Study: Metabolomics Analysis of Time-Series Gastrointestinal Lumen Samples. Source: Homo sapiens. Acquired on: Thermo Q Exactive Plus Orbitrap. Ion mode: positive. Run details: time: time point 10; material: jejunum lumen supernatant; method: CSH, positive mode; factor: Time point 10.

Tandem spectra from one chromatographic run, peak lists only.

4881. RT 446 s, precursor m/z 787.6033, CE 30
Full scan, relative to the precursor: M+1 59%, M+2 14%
87.5078 3
87.5135 2
202.5467 1
448.1090 1
602.3291 1
787.6031 100

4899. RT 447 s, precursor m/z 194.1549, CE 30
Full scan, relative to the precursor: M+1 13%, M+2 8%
98.0604 1
135.0446 4
194.1548 100

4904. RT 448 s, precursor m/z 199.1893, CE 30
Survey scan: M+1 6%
74.0967 1
83.0856 1
199.1895 100

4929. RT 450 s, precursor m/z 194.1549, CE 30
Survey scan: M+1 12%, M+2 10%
98.0604 1
135.0445 3
194.1547 100

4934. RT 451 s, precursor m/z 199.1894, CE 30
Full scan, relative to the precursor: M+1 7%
74.0967 1
83.0856 1
199.1894 100

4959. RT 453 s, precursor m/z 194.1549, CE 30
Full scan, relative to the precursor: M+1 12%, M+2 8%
98.0602 1
135.0447 4
194.1547 100

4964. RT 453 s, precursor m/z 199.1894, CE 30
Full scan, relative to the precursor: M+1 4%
74.0967 1
83.0857 1
199.1895 100

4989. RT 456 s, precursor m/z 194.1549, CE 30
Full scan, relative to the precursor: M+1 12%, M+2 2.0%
98.0604 1
135.0445 3
194.1548 100

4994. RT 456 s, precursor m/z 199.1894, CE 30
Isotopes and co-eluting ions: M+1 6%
74.0965 1
111.1171 1
199.1895 100

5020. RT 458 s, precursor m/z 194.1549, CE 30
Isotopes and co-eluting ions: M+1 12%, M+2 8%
84.0447 1
98.0602 1
135.0446 3
194.1547 100

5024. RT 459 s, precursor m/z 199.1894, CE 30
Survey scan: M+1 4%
74.0966 1
83.0857 1
199.1895 100

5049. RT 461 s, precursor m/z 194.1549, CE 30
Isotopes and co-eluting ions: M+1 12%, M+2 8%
98.0602 1
135.0447 3
194.1547 100

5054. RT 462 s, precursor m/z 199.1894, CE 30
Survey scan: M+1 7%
74.0967 1
100.0760 1
199.1895 100

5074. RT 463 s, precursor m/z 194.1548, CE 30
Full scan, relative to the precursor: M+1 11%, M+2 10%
84.0445 1
98.0603 1
135.0446 3
194.1547 100

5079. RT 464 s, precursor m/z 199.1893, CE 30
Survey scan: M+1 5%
74.0967 1
199.1895 100

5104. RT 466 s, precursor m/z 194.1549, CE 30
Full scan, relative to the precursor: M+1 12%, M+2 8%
98.0602 1
135.0445 3
194.1548 100

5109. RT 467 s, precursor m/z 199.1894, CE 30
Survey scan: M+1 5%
74.0966 1
199.1895 100

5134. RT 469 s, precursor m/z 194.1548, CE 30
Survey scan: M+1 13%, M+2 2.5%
98.0605 1
135.0448 3
194.1548 100

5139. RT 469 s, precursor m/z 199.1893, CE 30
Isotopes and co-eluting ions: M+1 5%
74.0967 1
199.1895 100

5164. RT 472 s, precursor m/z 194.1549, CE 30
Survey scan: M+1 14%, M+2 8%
98.0603 1
135.0445 3
194.1547 100

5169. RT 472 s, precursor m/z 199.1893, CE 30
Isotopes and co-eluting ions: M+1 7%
74.0967 1
83.0856 1
199.1895 100

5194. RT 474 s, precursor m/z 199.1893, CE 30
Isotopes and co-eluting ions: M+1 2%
74.0967 1
199.1894 100

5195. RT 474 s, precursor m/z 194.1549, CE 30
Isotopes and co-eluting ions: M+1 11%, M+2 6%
98.0603 1
135.0447 3
194.1547 100

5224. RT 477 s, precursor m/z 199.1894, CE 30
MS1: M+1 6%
74.0966 1
199.1894 100

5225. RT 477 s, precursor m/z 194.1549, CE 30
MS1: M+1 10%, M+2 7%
98.0604 1
135.0446 4
194.1547 100

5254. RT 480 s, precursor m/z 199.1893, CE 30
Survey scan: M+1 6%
74.0968 1
199.1895 100

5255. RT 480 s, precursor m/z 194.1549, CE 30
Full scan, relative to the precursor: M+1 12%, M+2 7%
98.0603 1
135.0446 3
194.1547 100

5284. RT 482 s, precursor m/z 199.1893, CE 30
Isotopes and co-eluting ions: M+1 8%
74.0966 1
83.0859 1
199.1895 100

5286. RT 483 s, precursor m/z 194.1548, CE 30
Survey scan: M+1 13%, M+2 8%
98.0604 1
135.0447 3
194.1547 100

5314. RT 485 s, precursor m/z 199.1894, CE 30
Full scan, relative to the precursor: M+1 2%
74.0965 1
100.0760 1
111.1172 1
199.1895 100

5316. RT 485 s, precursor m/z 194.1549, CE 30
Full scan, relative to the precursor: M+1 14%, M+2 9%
98.0603 1
135.0445 4
194.1548 100

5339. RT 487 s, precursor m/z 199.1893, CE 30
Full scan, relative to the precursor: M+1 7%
74.0968 1
83.0856 1
111.1170 1
199.1895 100

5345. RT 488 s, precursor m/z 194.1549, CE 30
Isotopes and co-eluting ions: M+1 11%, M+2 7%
98.0604 1
135.0445 3
194.1547 100

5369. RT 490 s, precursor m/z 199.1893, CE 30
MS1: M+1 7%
74.0968 1
83.0860 1
100.0760 1
199.1895 100

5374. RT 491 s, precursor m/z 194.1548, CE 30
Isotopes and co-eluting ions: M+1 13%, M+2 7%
98.0602 1
135.0445 3
194.1547 100

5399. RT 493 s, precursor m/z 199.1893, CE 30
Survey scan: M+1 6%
74.0965 1
100.0759 1
199.1894 100

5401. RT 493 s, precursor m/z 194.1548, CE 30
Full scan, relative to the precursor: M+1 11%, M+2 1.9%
98.0601 1
135.0446 3
194.1547 100

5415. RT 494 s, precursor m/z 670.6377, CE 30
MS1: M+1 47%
80.1357 16
262.9258 20
304.1696 100
330.9131 26

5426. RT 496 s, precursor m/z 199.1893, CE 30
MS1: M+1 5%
74.0966 1
111.1171 1
199.1894 100

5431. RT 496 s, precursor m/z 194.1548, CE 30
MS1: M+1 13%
98.0602 1
135.0442 3
194.1547 100
